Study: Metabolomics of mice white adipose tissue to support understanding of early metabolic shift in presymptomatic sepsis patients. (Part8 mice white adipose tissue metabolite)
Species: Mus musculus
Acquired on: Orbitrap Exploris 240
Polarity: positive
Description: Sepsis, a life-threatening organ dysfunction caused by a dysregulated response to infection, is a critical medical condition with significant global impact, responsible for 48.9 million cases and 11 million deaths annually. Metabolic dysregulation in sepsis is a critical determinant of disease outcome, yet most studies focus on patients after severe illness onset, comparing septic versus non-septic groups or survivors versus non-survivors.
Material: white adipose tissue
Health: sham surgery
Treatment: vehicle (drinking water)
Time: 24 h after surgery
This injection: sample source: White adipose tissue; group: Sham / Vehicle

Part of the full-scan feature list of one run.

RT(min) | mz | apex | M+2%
12.46 | 719.703 | 7.5e4 | -
12.46 | 608.385 | 6.9e4 | -
12.46 | 106.086 | 6.8e4 | -
12.46 | 172.170 | 6.7e4 | -
12.46 | 237.185 | 6.6e4 | -
12.46 | 319.284 | 6.1e4 | -
12.46 | 185.154 | 5.5e4 | -
12.47 | 333.300 | 2.3e5 | -
12.47 | 163.075 | 8.9e4 | -
12.47 | 135.102 | 6.4e4 | -
12.47 | 305.247 | 6.3e4 | -
12.47 | 181.987 | 5.9e4 | -
12.47 | 469.329 | 5.8e4 | -
12.47 | 470.812 | 5.7e4 | -
12.48 | 350.326 | 1.7e5 | -
12.48 | 152.969 | 6.9e4 | -
12.48 | 143.107 | 6.7e4 | -
12.48 | 96.044 | 5.8e4 | -
12.49 | 348.275 | 2.2e5 | -
12.49 | 555.430 | 7.5e4 | -
12.49 | 291.195 | 7.4e4 | -
12.49 | 67.054 | 7.2e4 | -
12.49 | 150.112 | 7.0e4 | -
12.49 | 257.247 | 6.8e4 | -
12.49 | 448.350 | 6.3e4 | -
12.49 | 518.812 | 5.5e4 | -
12.49 | 129.048 | 5.4e4 | -
12.50 | 267.268 | 6.7e4 | -
12.50 | 230.183 | 6.1e4 | -
12.50 | 195.101 | 5.6e4 | -
12.52 | 380.337 | 7.7e4 | -
12.52 | 202.144 | 6.4e4 | -
12.52 | 187.133 | 6.1e4 | -
12.53 | 491.309 | 1.0e5 | -
12.53 | 168.102 | 6.7e4 | -
12.53 | 288.290 | 6.5e4 | -
12.53 | 184.144 | 6.3e4 | -
12.53 | 369.384 | 6.2e4 | -
12.54 | 278.246 | 7.3e4 | -
12.54 | 513.416 | 6.2e4 | -
12.54 | 215.164 | 6.1e4 | -
12.54 | 196.126 | 5.7e4 | -
12.55 | 601.374 | 7.7e4 | -
12.55 | 546.488 | 7.1e4 | -
12.55 | 193.159 | 6.6e4 | -
12.55 | 148.973 | 6.2e4 | -
12.55 | 141.001 | 6.0e4 | -
12.56 | 535.335 | 8.4e4 | -
12.56 | 573.359 | 7.4e4 | -
12.56 | 297.082 | 7.2e4 | -
12.56 | 431.777 | 6.7e4 | -
12.56 | 359.243 | 6.4e4 | -
12.56 | 284.267 | 5.5e4 | -
12.56 | 315.253 | 5.4e4 | -
12.57 | 760.581 | 1.2e5 | -
12.57 | 533.340 | 8.7e4 | -
12.57 | 760.465 | 8.3e4 | -
12.57 | 200.164 | 8.2e4 | -
12.57 | 142.086 | 6.7e4 | -
12.57 | 184.133 | 6.7e4 | -
12.57 | 328.011 | 6.4e4 | -
12.57 | 175.036 | 6.3e4 | -
12.57 | 309.241 | 5.9e4 | -
12.58 | 237.221 | 6.9e4 | -
12.58 | 285.206 | 6.7e4 | -
12.58 | 481.890 | 5.9e4 | -
12.58 | 121.954 | 5.6e4 | -
12.58 | 157.086 | 5.4e4 | -
12.58 | 632.278 | 5.4e4 | -
12.59 | 716.437 | 6.8e4 | -
12.59 | 337.932 | 6.8e4 | -
12.59 | 617.386 | 6.4e4 | -
12.59 | 653.406 | 6.3e4 | -
12.59 | 104.071 | 5.8e4 | -
12.59 | 591.496 | 5.5e4 | -
12.60 | 135.117 | 7.4e4 | -
12.60 | 67.054 | 6.1e4 | -
12.61 | 716.552 | 1.4e5 | -
12.61 | 225.185 | 6.9e4 | -
12.61 | 269.211 | 6.4e4 | -
12.61 | 319.284 | 5.5e4 | -
12.63 | 158.962 | 6.2e4 | -
12.63 | 347.125 | 6.0e4 | -
12.63 | 471.795 | 6.0e4 | -
12.63 | 670.232 | 5.8e4 | -
12.64 | 832.586 | 6.6e4 | -
12.64 | 177.956 | 6.3e4 | -
12.64 | 85.101 | 6.2e4 | -
12.64 | 148.097 | 6.0e4 | -
12.64 | 106.086 | 5.9e4 | -
12.64 | 422.311 | 5.8e4 | -
12.65 | 215.164 | 6.0e4 | -
12.66 | 315.253 | 6.9e4 | -
12.66 | 528.768 | 6.3e4 | -
12.66 | 551.345 | 6.1e4 | -
12.66 | 185.154 | 6.0e4 | -
12.66 | 384.838 | 5.8e4 | -
12.67 | 119.086 | 7.2e4 | -
12.67 | 125.107 | 6.2e4 | -
12.67 | 361.222 | 5.9e4 | -
12.67 | 309.241 | 5.7e4 | -
12.68 | 672.525 | 2.1e5 | -
12.68 | 369.384 | 8.7e4 | -
12.68 | 174.962 | 7.9e4 | -
12.68 | 193.970 | 7.0e4 | -
12.68 | 700.261 | 6.3e4 | -
12.68 | 237.221 | 6.3e4 | -
12.68 | 422.347 | 5.9e4 | -
12.68 | 96.044 | 5.5e4 | -
12.68 | 608.386 | 5.5e4 | -
12.69 | 579.361 | 7.5e4 | -
12.69 | 469.329 | 6.3e4 | -
12.69 | 684.203 | 5.9e4 | -
12.69 | 430.389 | 5.7e4 | -
12.70 | 127.112 | 7.8e4 | -
12.70 | 243.195 | 7.2e4 | -
12.70 | 158.118 | 6.5e4 | -
12.70 | 114.066 | 5.7e4 | -
12.71 | 268.227 | 6.5e4 | -
12.71 | 192.008 | 6.3e4 | -
12.71 | 141.001 | 6.1e4 | -
12.72 | 628.499 | 3.1e5 | -
12.72 | 253.180 | 7.5e4 | -
12.72 | 207.159 | 6.7e4 | -
12.72 | 440.268 | 6.3e4 | -
12.72 | 183.174 | 6.0e4 | -
12.72 | 300.290 | 5.9e4 | -
12.73 | 183.138 | 8.0e4 | -
12.73 | 89.964 | 7.0e4 | -
12.73 | 187.096 | 6.3e4 | -
12.73 | 233.175 | 6.3e4 | -
12.75 | 467.301 | 7.5e4 | -
12.75 | 88.022 | 5.9e4 | -
12.75 | 347.125 | 5.8e4 | -
12.75 | 335.279 | 5.7e4 | -
12.75 | 267.268 | 5.4e4 | -
12.76 | 111.080 | 8.3e4 | -
12.76 | 255.158 | 7.7e4 | -
12.76 | 380.337 | 7.5e4 | -
12.76 | 423.275 | 6.2e4 | -
12.76 | 336.326 | 6.1e4 | -
12.76 | 195.101 | 6.0e4 | -
12.76 | 804.489 | 5.9e4 | -
12.77 | 584.473 | 4.1e5 | -
12.77 | 172.170 | 7.0e4 | -
12.77 | 533.340 | 6.7e4 | -
12.78 | 154.123 | 7.0e4 | -
12.78 | 549.507 | 5.5e4 | -
12.79 | 218.211 | 6.7e4 | -
12.79 | 168.102 | 6.3e4 | -
12.79 | 269.174 | 6.0e4 | -
12.79 | 716.436 | 5.7e4 | -
12.80 | 285.221 | 1.4e5 | -
12.80 | 585.477 | 1.3e5 | -
12.80 | 213.185 | 6.8e4 | -
12.80 | 267.158 | 5.5e4 | -
12.81 | 540.447 | 4.8e5 | -
12.81 | 565.855 | 9.4e4 | -
12.81 | 538.539 | 8.3e4 | -
12.81 | 190.988 | 8.1e4 | -
12.81 | 631.393 | 7.7e4 | -
12.81 | 469.295 | 7.5e4 | -
12.81 | 133.959 | 6.8e4 | -
12.81 | 522.597 | 6.2e4 | -
12.81 | 330.008 | 6.1e4 | -
12.81 | 239.127 | 5.6e4 | -
12.81 | 265.104 | 5.5e4 | -
12.82 | 184.133 | 7.3e4 | -
12.82 | 365.303 | 7.0e4 | -
12.82 | 684.204 | 6.0e4 | -
12.82 | 518.812 | 5.7e4 | -
12.83 | 784.585 | 6.0e4 | -
12.83 | 200.164 | 5.8e4 | -
12.83 | 158.962 | 5.7e4 | -
12.83 | 114.066 | 5.5e4 | -
12.84 | 446.802 | 7.6e4 | -
12.84 | 522.753 | 5.9e4 | -
12.85 | 494.173 | 8.5e4 | -
12.85 | 503.799 | 7.3e4 | -
12.85 | 326.147 | 7.2e4 | -
12.85 | 625.587 | 6.9e4 | -
12.87 | 496.421 | 4.0e5 | -
12.87 | 445.120 | 8.6e4 | -
12.87 | 380.301 | 7.1e4 | -
12.87 | 193.159 | 7.1e4 | -
12.87 | 127.075 | 6.9e4 | -
12.87 | 551.345 | 6.6e4 | -
12.87 | 337.932 | 5.9e4 | -
12.87 | 73.969 | 5.9e4 | -
12.88 | 716.551 | 7.2e4 | -
12.88 | 187.096 | 5.6e4 | -
12.89 | 595.372 | 9.0e4 | -
12.89 | 535.335 | 8.6e4 | -
12.89 | 315.134 | 8.5e4 | -
12.89 | 106.086 | 6.7e4 | -
12.90 | 760.461 | 7.5e4 | -
12.90 | 359.243 | 6.5e4 | -
12.90 | 522.597 | 6.3e4 | -
12.90 | 268.227 | 6.2e4 | -
12.90 | 313.178 | 5.9e4 | -
12.91 | 653.406 | 6.3e4 | -
12.92 | 304.261 | 3.2e5 | -
12.93 | 452.395 | 3.2e5 | -
12.93 | 521.828 | 8.5e4 | -
12.93 | 331.889 | 8.4e4 | -
12.93 | 174.962 | 7.7e4 | -
12.93 | 139.075 | 7.7e4 | -
12.93 | 543.842 | 7.5e4 | -
12.93 | 237.185 | 7.0e4 | -
12.93 | 114.055 | 6.7e4 | -
12.93 | 244.227 | 6.5e4 | -
12.93 | 157.084 | 6.4e4 | -
12.93 | 206.988 | 6.1e4 | -
12.93 | 88.039 | 6.0e4 | -
12.93 | 447.283 | 5.9e4 | -
12.93 | 216.085 | 5.6e4 | -
12.94 | 408.368 | 1.5e5 | -
12.94 | 672.526 | 1.2e5 | -
12.94 | 481.817 | 1.1e5 | -
12.94 | 246.178 | 6.7e4 | -
12.94 | 446.801 | 6.5e4 | -
12.94 | 229.143 | 5.5e4 | -
12.95 | 517.778 | 9.7e4 | -
12.95 | 471.796 | 8.1e4 | -
12.95 | 181.987 | 7.0e4 | -
12.95 | 700.427 | 5.9e4 | -
12.96 | 521.773 | 8.9e4 | -
12.96 | 470.812 | 7.4e4 | -
12.96 | 89.964 | 6.5e4 | -
12.96 | 391.342 | 6.2e4 | -
12.96 | 67.054 | 5.7e4 | -
12.98 | 397.272 | 8.0e4 | -
12.98 | 285.206 | 6.4e4 | -
12.98 | 319.284 | 6.0e4 | -
12.99 | 85.101 | 8.0e4 | -
12.99 | 184.133 | 7.5e4 | -
12.99 | 571.429 | 5.7e4 | -
13.00 | 557.348 | 1.1e5 | -
13.00 | 431.209 | 8.3e4 | -
13.00 | 434.852 | 8.2e4 | -
13.00 | 131.070 | 7.7e4 | -
13.00 | 489.314 | 7.1e4 | -
13.00 | 719.703 | 5.7e4 | -
13.01 | 631.392 | 8.4e4 | -
13.01 | 187.133 | 8.3e4 | -
13.01 | 440.267 | 7.3e4 | -
13.01 | 136.990 | 7.0e4 | -
13.01 | 148.097 | 5.8e4 | -
13.01 | 127.075 | 5.8e4 | -
13.02 | 362.327 | 4.3e5 | -
13.02 | 374.307 | 3.6e5 | -
13.02 | 357.280 | 1.7e5 | -
13.02 | 257.247 | 1.5e5 | -
13.02 | 388.323 | 1.5e5 | -
13.02 | 609.380 | 1.1e5 | -
13.02 | 125.032 | 9.2e4 | -
13.02 | 394.281 | 7.9e4 | -
13.02 | 106.086 | 6.8e4 | -
13.02 | 93.070 | 5.6e4 | -
13.03 | 239.237 | 4.1e5 | -
13.03 | 393.278 | 1.5e5 | -
13.03 | 564.359 | 8.6e4 | -
13.03 | 380.337 | 7.9e4 | -
13.03 | 199.126 | 7.5e4 | -
13.03 | 192.008 | 6.2e4 | -
13.03 | 343.296 | 5.8e4 | -
13.04 | 379.262 | 1.7e5 | -
13.04 | 373.311 | 1.0e5 | -
13.04 | 513.322 | 1.0e5 | -
13.04 | 336.326 | 6.3e4 | -
13.04 | 376.819 | 6.2e4 | -
13.05 | 135.102 | 7.4e4 | -
13.05 | 331.889 | 6.6e4 | -
13.06 | 584.473 | 2.2e5 | -
13.06 | 270.279 | 1.3e5 | -
13.06 | 439.203 | 7.9e4 | -
13.06 | 113.096 | 6.9e4 | -
13.06 | 448.350 | 6.6e4 | -
13.06 | 579.361 | 6.0e4 | -
13.07 | 103.075 | 7.2e4 | -
13.08 | 244.227 | 6.7e4 | -
13.08 | 503.799 | 6.6e4 | -
13.10 | 153.127 | 6.4e4 | -
13.10 | 551.345 | 5.9e4 | -
13.11 | 150.112 | 8.3e4 | -
13.11 | 89.964 | 6.7e4 | -
13.11 | 701.409 | 6.2e4 | -
13.12 | 541.450 | 9.9e4 | -
13.12 | 587.868 | 7.5e4 | -
13.13 | 154.123 | 6.6e4 | -
13.13 | 135.080 | 6.3e4 | -
13.13 | 237.221 | 5.8e4 | -
13.14 | 337.272 | 8.7e4 | -
13.14 | 429.369 | 8.2e4 | -
13.14 | 716.552 | 8.2e4 | -
13.14 | 207.159 | 6.9e4 | -
13.15 | 673.530 | 6.8e4 | -
13.15 | 300.290 | 6.3e4 | -
13.15 | 129.048 | 6.0e4 | -
13.16 | 532.710 | 5.9e4 | -
13.16 | 268.227 | 5.6e4 | -
13.17 | 496.421 | 2.3e5 | -
13.17 | 96.044 | 6.0e4 | -
13.18 | 511.327 | 7.4e4 | -
13.18 | 121.954 | 6.4e4 | -
13.18 | 285.206 | 5.4e4 | -
13.19 | 672.525 | 1.4e5 | -
13.19 | 631.393 | 8.0e4 | -
13.19 | 369.384 | 7.2e4 | -
13.19 | 573.358 | 7.2e4 | -
13.19 | 206.988 | 6.0e4 | -
13.19 | 269.174 | 5.6e4 | -
13.21 | 195.101 | 5.4e4 | -
13.22 | 684.203 | 7.8e4 | -
13.22 | 543.842 | 7.7e4 | -
13.22 | 472.780 | 7.3e4 | -
13.23 | 628.499 | 2.2e5 | -
13.23 | 513.322 | 8.9e4 | -
13.23 | 495.224 | 8.3e4 | -
13.23 | 225.185 | 7.6e4 | -
13.23 | 528.768 | 7.2e4 | -
13.23 | 320.920 | 7.1e4 | -
13.23 | 522.597 | 6.1e4 | -
13.23 | 287.269 | 5.9e4 | -
13.23 | 157.084 | 5.5e4 | -
13.23 | 88.039 | 5.4e4 | -
13.24 | 313.310 | 5.6e4 | -
13.24 | 440.869 | 5.4e4 | -
13.25 | 183.174 | 6.9e4 | -
13.26 | 584.473 | 2.5e5 | -
13.26 | 439.379 | 8.6e4 | -
13.26 | 337.932 | 7.1e4 | -
13.26 | 246.178 | 6.6e4 | -
13.27 | 172.170 | 7.6e4 | -
13.27 | 481.891 | 7.0e4 | -
13.27 | 215.126 | 5.8e4 | -
13.28 | 197.117 | 7.4e4 | -
13.28 | 297.242 | 6.7e4 | -
13.28 | 304.905 | 5.9e4 | -
13.28 | 158.962 | 5.4e4 | -
13.29 | 213.185 | 7.8e4 | -
13.29 | 187.096 | 7.2e4 | -
13.29 | 467.301 | 7.0e4 | -
13.29 | 144.102 | 6.4e4 | -
13.29 | 628.380 | 6.3e4 | -
13.29 | 233.175 | 5.7e4 | -
13.29 | 532.710 | 5.7e4 | -
13.30 | 365.303 | 8.3e4 | -
13.30 | 804.489 | 7.7e4 | -
13.30 | 219.138 | 5.4e4 | -
13.31 | 540.447 | 3.2e5 | -
13.31 | 587.868 | 8.4e4 | -
13.31 | 579.361 | 7.4e4 | -
13.31 | 267.268 | 6.3e4 | -
13.31 | 288.290 | 5.5e4 | -
13.33 | 269.211 | 8.5e4 | -
13.33 | 73.969 | 8.0e4 | -
13.33 | 595.371 | 6.8e4 | -
13.33 | 114.066 | 5.3e4 | -
13.34 | 88.022 | 7.3e4 | -
13.34 | 760.582 | 7.2e4 | -
13.34 | 343.296 | 6.4e4 | -
13.34 | 397.272 | 6.3e4 | -
13.34 | 67.054 | 6.1e4 | -
13.34 | 114.055 | 5.7e4 | -
13.35 | 152.969 | 6.1e4 | -
13.35 | 135.102 | 5.7e4 | -
13.36 | 760.464 | 6.0e4 | -
13.36 | 469.329 | 5.8e4 | -
13.37 | 497.424 | 9.1e4 | -
13.37 | 701.410 | 8.4e4 | -
13.37 | 229.143 | 6.6e4 | -
13.37 | 361.222 | 6.2e4 | -
13.38 | 511.327 | 6.3e4 | -
13.38 | 422.311 | 5.7e4 | -
13.39 | 230.183 | 6.0e4 | -
13.40 | 496.421 | 2.9e5 | -
13.41 | 612.468 | 9.4e4 | -
13.41 | 207.174 | 6.6e4 | -
13.41 | 716.437 | 6.2e4 | -
13.41 | 282.204 | 6.1e4 | -
13.41 | 595.371 | 6.1e4 | -
13.41 | 423.275 | 5.4e4 | -
13.41 | 106.086 | 5.4e4 | -
13.42 | 88.022 | 7.3e4 | -
13.42 | 230.890 | 6.5e4 | -
13.42 | 653.406 | 6.1e4 | -
13.42 | 348.311 | 5.9e4 | -
13.42 | 269.174 | 5.7e4 | -
13.42 | 202.144 | 5.6e4 | -
13.44 | 601.374 | 8.5e4 | -
13.44 | 125.032 | 7.0e4 | -
13.44 | 402.358 | 6.4e4 | -
13.44 | 221.154 | 5.7e4 | -
13.45 | 408.368 | 1.1e5 | -
13.45 | 359.243 | 7.7e4 | -
13.45 | 469.296 | 7.7e4 | -
13.45 | 300.290 | 6.4e4 | -
13.45 | 192.008 | 6.2e4 | -
13.45 | 113.096 | 6.1e4 | -
